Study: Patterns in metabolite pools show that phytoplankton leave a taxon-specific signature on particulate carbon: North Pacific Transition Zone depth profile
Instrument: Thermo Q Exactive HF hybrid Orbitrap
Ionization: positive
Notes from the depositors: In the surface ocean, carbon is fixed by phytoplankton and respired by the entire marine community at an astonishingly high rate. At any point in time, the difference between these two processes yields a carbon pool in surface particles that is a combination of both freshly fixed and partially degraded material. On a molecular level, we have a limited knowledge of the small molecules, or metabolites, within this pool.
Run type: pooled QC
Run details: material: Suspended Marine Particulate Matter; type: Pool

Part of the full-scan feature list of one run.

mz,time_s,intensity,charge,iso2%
136.087,423,2.4e5,-,-
102.067,423,1.6e5,-,-
117.066,423,1.4e5,-,-
115.123,423,6.6e4,-,-
137.082,423,6.6e4,-,-
73.077,423,6.5e4,-,-
131.082,423,6.1e4,-,-
182.093,423,4.9e4,-,-
164.093,423,4.7e4,-,-
166.050,423,3.7e4,-,-
149.060,423,3.4e4,-,-
213.094,424,1.6e5,-,-
285.030,424,7.2e4,-,-
154.072,424,5.2e4,-,-
145.076,424,4.4e4,-,-
91.030,424,4.4e4,-,-
143.067,424,4.3e4,-,-
200.122,424,4.3e4,-,-
283.165,424,3.8e4,-,-
167.118,424,3.4e4,-,-
183.161,424,3.3e4,-,-
105.066,425,7.3e4,-,-
130.123,425,6.2e4,-,-
179.054,425,4.0e4,-,-
200.103,425,3.5e4,-,-
242.284,425,3.1e4,-,-
120.081,425,3.1e4,-,-
132.965,426,5.0e4,-,-
190.097,426,4.9e4,-,-
193.002,426,4.0e4,-,-
145.979,427,8.4e4,-,-
175.098,427,5.6e4,-,-
244.112,427,1.9e5,-,-
353.207,427,6.8e4,-,-
98.060,427,5.3e4,-,-
123.055,427,4.8e4,-,-
113.035,427,3.9e4,-,-
279.159,427,3.8e4,-,-
183.113,427,3.6e4,-,-
782.239,428,1.4e5,-,-
